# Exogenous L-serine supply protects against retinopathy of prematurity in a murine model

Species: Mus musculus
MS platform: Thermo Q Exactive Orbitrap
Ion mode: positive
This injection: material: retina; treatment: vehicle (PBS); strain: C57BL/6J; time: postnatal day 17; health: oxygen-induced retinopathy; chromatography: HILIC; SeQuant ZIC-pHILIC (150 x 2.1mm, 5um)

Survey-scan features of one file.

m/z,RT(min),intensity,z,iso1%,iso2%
127.086,5.18,1.5e5,-,-,-
103.087,5.18,1.5e5,-,-,-
84.056,5.18,1.5e5,-,-,-
125.082,5.18,1.5e5,-,-,-
151.097,5.18,1.3e5,-,-,-
89.035,5.18,1.3e5,-,-,-
129.066,5.18,1.2e5,-,-,-
152.081,5.18,1.2e5,-,-,-
170.092,5.18,1.2e5,-,-,-
153.077,5.18,1.2e5,-,-,-
136.087,5.18,1.2e5,-,-,-
115.050,5.18,1.1e5,-,-,-
138.066,5.18,1.0e5,-,-,-
111.092,5.18,9.6e4,-,-,-
111.055,5.18,9.5e4,-,-,-
100.040,5.18,7.8e4,-,-,-
99.067,5.18,7.7e4,-,-,-
143.081,5.18,7.6e4,-,-,-
179.092,5.18,7.1e4,-,-,-
123.066,5.18,6.8e4,-,-,-
169.072,5.18,5.7e4,-,-,-
149.082,5.18,5.7e4,-,-,-
141.066,5.18,5.4e4,-,-,-
172.071,5.18,5.4e4,-,-,-
165.077,5.18,5.4e4,-,-,-
99.092,5.18,5.1e4,-,-,-
168.113,5.18,5.0e4,-,-,-
138.102,5.18,4.9e4,-,-,-
163.097,5.18,4.7e4,-,-,-
117.102,5.18,4.7e4,-,-,-
129.102,5.18,4.1e4,-,-,-
184.107,5.18,4.0e4,-,-,-
139.086,5.18,3.1e4,-,-,-
161.091,5.18,2.8e4,-,-,-
187.003,5.18,2.8e4,-,-,-
139.050,5.18,2.6e4,-,-,-
134.071,5.18,2.3e4,-,-,-
150.066,5.18,2.3e4,-,-,-
211.118,5.22,1.1e5,1,10,-
79.022,5.22,9.8e4,-,-,-
349.073,5.22,3.5e4,-,-,-
266.931,5.22,3.3e4,-,-,-
190.050,5.22,2.6e4,-,-,-
69.045,5.22,2.3e4,-,-,-
123.081,5.25,2.6e4,-,-,-
144.951,5.27,3.0e4,-,-,-
123.031,5.27,2.9e4,-,-,-
229.049,5.29,1.2e5,1,7,-
120.081,5.29,2.7e4,-,-,-
145.014,5.31,2.3e4,-,-,-
263.037,5.31,2.2e4,-,-,-
239.000,5.34,4.5e4,-,-,-
144.950,5.34,4.2e4,-,-,-
281.047,5.34,3.6e4,-,-,-
132.964,5.34,2.2e4,-,-,-
104.071,5.36,2.3e5,-,-,-
103.955,5.36,1.6e5,-,-,-
189.123,5.36,1.5e5,-,-,-
121.966,5.36,1.1e5,-,-,-
172.096,5.36,5.0e4,-,-,-
324.844,5.36,2.5e4,-,-,-
116.071,5.38,1.8e5,1,5,-
252.108,5.38,4.4e4,-,-,-
151.061,5.38,4.0e4,-,-,-
140.143,5.38,3.4e4,-,-,-
218.084,5.40,4.3e4,-,-,-
384.930,5.40,2.2e4,-,-,-
131.034,5.43,2.6e4,-,-,-
249.024,5.43,2.5e4,-,-,-
152.056,5.45,3.5e4,-,-,-
117.055,5.45,2.8e4,-,-,-
190.060,5.45,2.7e4,-,-,-
306.910,5.47,6.6e4,-,-,-
304.211,5.49,1.4e5,-,-,-
197.988,5.49,1.0e5,-,-,-
223.044,5.49,7.5e4,-,-,-
254.101,5.49,6.4e4,1,15,-
270.944,5.49,4.4e4,-,-,-
81.034,5.49,4.2e4,-,-,-
256.946,5.49,3.3e4,-,-,-
199.008,5.49,3.1e4,-,-,-
99.044,5.49,2.9e4,-,-,-
124.112,5.49,2.2e4,-,-,-
182.922,5.54,7.5e4,-,-,-
227.943,5.54,6.6e4,-,-,-
170.117,5.54,5.9e4,-,-,-
234.133,5.54,5.7e4,1,13,-
184.920,5.54,3.5e4,-,-,-
114.128,5.54,2.9e4,-,-,-
224.948,5.54,2.6e4,-,-,-
303.924,5.56,2.3e5,-,-,-
305.923,5.56,8.6e4,-,-,-
335.914,5.56,6.9e4,-,-,-
154.061,5.56,3.9e4,-,-,-
275.946,5.56,3.8e4,-,-,-
337.912,5.56,3.2e4,-,-,-
377.144,5.58,3.4e4,-,-,-
160.133,5.58,3.4e4,-,-,-
202.179,5.58,3.2e4,-,-,-
236.094,5.58,2.8e4,-,-,-
119.994,5.58,2.7e4,-,-,-
166.020,5.58,2.4e4,-,-,-
136.075,5.60,4.5e4,-,-,-
167.092,5.62,6.7e4,-,-,-
197.962,5.62,4.4e4,-,-,-
142.122,5.62,3.1e4,-,-,-
231.079,5.62,3.0e4,-,-,-
253.957,5.62,2.6e4,-,-,-
106.032,5.65,7.8e4,-,-,-
372.963,5.65,7.3e4,-,-,-
239.174,5.65,4.9e4,-,-,-
75.056,5.65,4.4e4,-,-,-
374.961,5.65,3.2e4,-,-,-
190.999,5.71,1.0e5,1,8,-
191.095,5.71,9.5e4,-,-,-
405.961,5.71,2.6e4,-,-,-
252.969,5.71,2.4e4,-,-,-
150.034,5.73,1.4e5,-,-,-
192.045,5.73,7.6e4,-,-,-
269.025,5.73,5.2e4,-,-,-
427.943,5.73,4.1e4,-,-,-
384.930,5.73,4.0e4,-,-,-
162.021,5.73,3.8e4,-,-,-
190.057,5.73,2.2e4,-,-,-
174.021,5.75,2.5e5,-,-,-
148.096,5.75,1.4e5,1,7,-
103.955,5.75,9.1e4,-,-,-
192.047,5.75,8.1e4,-,-,-
151.958,5.75,4.9e4,-,-,-
243.974,5.75,2.3e4,-,-,-
153.956,5.75,2.2e4,-,-,-
130.086,5.78,2.4e5,-,-,-
191.096,5.78,1.1e5,-,-,-
76.040,5.78,8.7e4,-,-,-
76.022,5.78,7.6e4,-,-,-
173.037,5.78,2.5e4,-,-,-
213.030,5.80,2.5e5,-,-,-
224.957,5.80,2.9e4,-,-,-
229.003,5.80,2.7e4,-,-,-
135.025,5.80,2.2e4,-,-,-
191.095,5.82,9.6e4,-,-,-
102.055,5.82,4.0e4,-,-,-
340.991,5.82,3.0e4,-,-,-
224.091,5.82,2.7e4,-,-,-
291.007,5.82,2.6e4,-,-,-
386.928,5.82,2.5e4,-,-,-
196.979,5.82,2.3e4,-,-,-
90.018,5.84,1.8e5,-,-,-
103.955,5.84,1.4e5,-,-,-
183.101,5.84,6.0e4,-,-,-
193.108,5.84,4.2e4,-,-,-
122.096,5.86,3.2e4,-,-,-
258.169,5.86,2.6e4,-,-,-
125.090,5.86,2.3e4,-,-,-
75.056,5.89,2.5e5,-,-,-
84.056,5.89,1.4e5,-,-,-
110.071,5.89,1.3e5,-,-,-
114.066,5.89,1.2e5,-,-,-
140.081,5.89,1.2e5,-,-,-
112.087,5.89,1.1e5,-,-,-
113.071,5.89,8.5e4,-,-,-
100.051,5.89,7.7e4,-,-,-
126.066,5.89,6.7e4,-,-,-
130.061,5.89,4.7e4,-,-,-
145.979,5.89,3.0e4,-,-,-
102.092,5.89,2.5e4,-,-,-
126.055,5.89,2.4e4,-,-,-
89.025,5.91,1.4e5,-,-,-
133.998,5.91,9.0e4,-,-,-
327.007,5.91,6.0e4,-,-,-
88.007,5.91,5.7e4,-,-,-
106.086,5.91,3.8e4,-,-,-
141.138,5.91,3.6e4,-,-,-
69.892,5.91,3.2e4,-,-,-
70.066,5.91,2.3e4,-,-,-
269.026,5.93,1.1e5,-,-,-
204.122,5.93,6.9e4,-,-,-
267.865,5.93,5.1e4,-,-,-
574.768,5.93,3.9e4,-,-,-
684.020,5.93,3.3e4,-,-,-
69.893,5.93,3.1e4,-,-,-
69.867,5.93,2.4e4,-,-,-
346.080,5.95,1.1e5,-,-,-
235.012,5.95,7.5e4,-,-,-
219.079,5.95,5.8e4,-,-,-
88.037,5.95,5.7e4,-,-,-
84.677,5.95,5.5e4,-,-,-
151.061,5.95,5.4e4,-,-,-
329.004,5.95,5.3e4,-,-,-
88.457,5.95,5.3e4,-,-,-
154.122,5.95,4.9e4,-,-,-
100.645,5.95,4.2e4,-,-,-
221.829,5.95,3.7e4,-,-,-
187.126,5.95,3.2e4,-,-,-
67.008,5.95,2.6e4,-,-,-
735.571,5.95,2.6e4,-,-,-
160.061,5.97,1.1e5,-,-,-
272.096,5.97,1.0e5,-,-,-
73.029,5.97,6.4e4,-,-,-
95.061,5.97,6.3e4,-,-,-
128.107,5.97,6.2e4,-,-,-
135.026,5.97,5.8e4,-,-,-
140.030,5.97,5.8e4,-,-,-
418.047,5.97,5.2e4,-,-,-
133.999,5.97,5.0e4,-,-,-
134.081,5.97,3.7e4,-,-,-
80.517,5.97,3.3e4,-,-,-
420.045,5.97,3.1e4,-,-,-
706.536,5.97,2.8e4,-,-,-
84.513,5.97,2.4e4,-,-,-
330.025,5.99,2.4e5,-,-,-
435.165,5.99,1.7e5,-,-,-
122.071,5.99,1.4e5,-,-,-
370.117,5.99,9.0e4,-,-,-
154.097,5.99,7.8e4,-,-,-
414.123,5.99,6.9e4,-,-,-
310.258,5.99,6.2e4,-,-,-
574.737,5.99,5.5e4,-,-,-
269.313,5.99,5.4e4,-,-,-
371.080,5.99,5.4e4,-,-,-
192.887,5.99,5.2e4,-,-,-
157.260,5.99,4.7e4,-,-,-
266.901,5.99,4.0e4,-,-,-
905.826,5.99,4.0e4,-,-,-
226.455,5.99,3.8e4,-,-,-
67.310,5.99,3.5e4,-,-,-
82.953,5.99,3.5e4,-,-,-
93.021,5.99,3.4e4,-,-,-
91.686,5.99,3.4e4,-,-,-
86.158,5.99,3.1e4,-,-,-
88.461,5.99,2.8e4,-,-,-
86.379,5.99,2.7e4,-,-,-
139.017,5.99,2.6e4,-,-,-
68.541,5.99,2.6e4,-,-,-
94.040,6.02,8.0e4,-,-,-
246.099,6.02,7.4e4,-,-,-
91.029,6.02,7.3e4,-,-,-
78.358,6.02,7.3e4,-,-,-
482.150,6.02,6.3e4,-,-,-
88.459,6.02,5.5e4,-,-,-
294.099,6.02,5.1e4,-,-,-
462.158,6.02,5.1e4,-,-,-
78.357,6.02,4.8e4,-,-,-
683.987,6.02,4.3e4,-,-,-
86.006,6.02,3.8e4,-,-,-
160.042,6.02,3.6e4,-,-,-
121.937,6.02,3.4e4,-,-,-
158.117,6.02,3.3e4,-,-,-
87.717,6.02,2.6e4,-,-,-
94.651,6.02,2.5e4,-,-,-
290.085,6.04,2.1e5,-,-,-
109.051,6.04,1.3e5,-,-,-
84.678,6.04,8.6e4,-,-,-
164.055,6.04,7.3e4,-,-,-
69.893,6.04,6.5e4,-,-,-
88.459,6.04,5.9e4,-,-,-
133.996,6.04,5.9e4,-,-,-
420.331,6.04,5.7e4,-,-,-
267.797,6.04,5.4e4,-,-,-
629.043,6.04,4.5e4,-,-,-
88.399,6.04,4.5e4,-,-,-
69.867,6.04,4.4e4,-,-,-
67.151,6.04,4.2e4,-,-,-
268.410,6.04,4.1e4,-,-,-
157.261,6.04,4.1e4,-,-,-
78.328,6.04,3.9e4,-,-,-
67.615,6.04,3.3e4,-,-,-
78.360,6.04,3.1e4,-,-,-
84.513,6.04,3.0e4,-,-,-
89.552,6.04,3.0e4,-,-,-
89.088,6.04,2.8e4,-,-,-
187.096,6.06,8.1e4,-,-,-
267.785,6.06,7.1e4,-,-,-
462.152,6.06,7.1e4,-,-,-
69.894,6.06,5.9e4,-,-,-
353.835,6.06,5.1e4,-,-,-
71.013,6.06,4.7e4,-,-,-
88.007,6.06,4.6e4,-,-,-
115.537,6.06,4.5e4,-,-,-
89.785,6.06,4.2e4,-,-,-
187.154,6.06,4.1e4,-,-,-
86.821,6.06,3.9e4,-,-,-
88.857,6.06,3.8e4,-,-,-
78.356,6.06,3.6e4,-,-,-
78.326,6.06,3.5e4,-,-,-
81.116,6.06,3.4e4,-,-,-
69.895,6.06,3.3e4,-,-,-
83.370,6.06,3.0e4,-,-,-
86.599,6.06,2.8e4,-,-,-
178.035,6.06,2.4e4,-,-,-
178.071,6.08,1.4e5,-,-,-
268.342,6.08,1.1e5,-,-,-
267.863,6.08,6.9e4,-,-,-
134.055,6.08,6.2e4,-,-,-
135.026,6.08,3.8e4,-,-,-
90.491,6.08,3.3e4,-,-,-
84.002,6.08,2.8e4,-,-,-
266.886,6.10,1.0e5,-,-,-
78.358,6.10,8.8e4,-,-,-
133.999,6.10,8.2e4,-,-,-
221.832,6.10,7.3e4,-,-,-
88.458,6.10,7.1e4,-,-,-
267.943,6.10,6.6e4,-,-,-
84.679,6.10,6.6e4,-,-,-
100.646,6.10,6.5e4,-,-,-
115.538,6.10,5.7e4,-,-,-
279.574,6.10,5.4e4,-,-,-
247.167,6.10,5.3e4,-,-,-
118.066,6.10,4.9e4,-,-,-
187.152,6.10,4.3e4,-,-,-
905.814,6.10,4.1e4,-,-,-
73.028,6.10,3.9e4,-,-,-
82.129,6.10,3.8e4,-,-,-
115.483,6.10,3.5e4,-,-,-
151.123,6.10,3.5e4,-,-,-
79.533,6.10,3.2e4,-,-,-
97.497,6.10,3.0e4,-,-,-
78.389,6.10,2.9e4,-,-,-
69.034,6.10,2.7e4,-,-,-
69.919,6.10,2.5e4,-,-,-
82.746,6.10,2.4e4,-,-,-
372.077,6.12,1.9e5,-,-,-
269.328,6.12,9.2e4,-,-,-
84.679,6.12,7.6e4,-,-,-
135.053,6.12,6.7e4,-,-,-
268.421,6.12,6.0e4,-,-,-
78.357,6.12,5.1e4,-,-,-
165.113,6.12,4.7e4,-,-,-
228.231,6.12,4.4e4,-,-,-
171.138,6.12,4.4e4,-,-,-
157.258,6.12,4.3e4,-,-,-
329.004,6.12,4.2e4,-,-,-
78.359,6.12,3.8e4,-,-,-
761.586,6.12,3.8e4,-,-,-
115.539,6.12,3.8e4,-,-,-
84.640,6.12,3.7e4,-,-,-
87.718,6.12,2.4e4,-,-,-
332.023,6.14,1.2e5,-,-,-
85.029,6.14,1.1e5,-,-,-
302.195,6.14,1.1e5,-,-,-
102.128,6.14,7.3e4,-,-,-
133.049,6.14,4.6e4,-,-,-
574.750,6.14,4.2e4,-,-,-
69.892,6.14,3.9e4,-,-,-
182.190,6.14,3.8e4,-,-,-
103.076,6.14,3.5e4,-,-,-
78.327,6.14,3.4e4,-,-,-
85.939,6.14,2.9e4,-,-,-
96.045,6.14,2.9e4,-,-,-
103.956,6.16,1.3e5,-,-,-
246.239,6.16,8.8e4,-,-,-
124.039,6.16,7.8e4,-,-,-
105.954,6.16,7.7e4,-,-,-
827.650,6.16,4.7e4,-,-,-
236.915,6.16,4.3e4,-,-,-
100.647,6.16,3.9e4,-,-,-
157.170,6.16,3.0e4,-,-,-
92.170,6.16,3.0e4,-,-,-
98.072,6.18,2.5e5,-,-,-
73.077,6.18,1.1e5,-,-,-
112.087,6.18,9.1e4,-,-,-
114.066,6.18,6.3e4,-,-,-
75.055,6.18,5.9e4,-,-,-
85.040,6.18,4.3e4,-,-,-
109.076,6.18,3.8e4,-,-,-
136.086,6.18,3.6e4,-,-,-
109.032,6.18,3.2e4,-,-,-
89.071,6.18,3.1e4,-,-,-
154.097,6.18,2.5e4,-,-,-
85.076,6.20,9.9e4,-,-,-
327.007,6.20,5.4e4,-,-,-
684.011,6.20,3.1e4,-,-,-
279.577,6.20,2.7e4,-,-,-
154.086,6.20,2.7e4,-,-,-
93.041,6.20,2.5e4,-,-,-
303.198,6.20,2.4e4,-,-,-
372.318,6.20,2.3e4,-,-,-
93.045,6.22,5.0e4,-,-,-
154.122,6.22,3.5e4,-,-,-
304.211,6.22,3.2e4,-,-,-
239.980,6.22,2.5e4,-,-,-
103.955,6.24,1.5e5,-,-,-
168.032,6.24,3.8e4,-,-,-
141.138,6.24,2.8e4,-,-,-
194.983,6.24,2.5e4,-,-,-
353.839,6.24,2.3e4,-,-,-
266.138,6.26,2.4e4,-,-,-
111.055,6.28,1.5e5,-,-,-
198.042,6.28,5.4e4,-,-,-
213.048,6.30,3.3e4,-,-,-
197.128,6.30,3.1e4,-,-,-
242.006,6.30,2.9e4,-,-,-
126.022,6.32,8.9e4,-,-,-
211.996,6.32,3.9e4,-,-,-
202.014,6.32,3.1e4,-,-,-
209.041,6.35,2.1e5,1,7,10
103.955,6.35,1.5e5,-,-,-
178.053,6.35,8.4e4,-,-,-
257.266,6.35,5.8e4,-,-,-
195.024,6.35,3.7e4,-,-,-
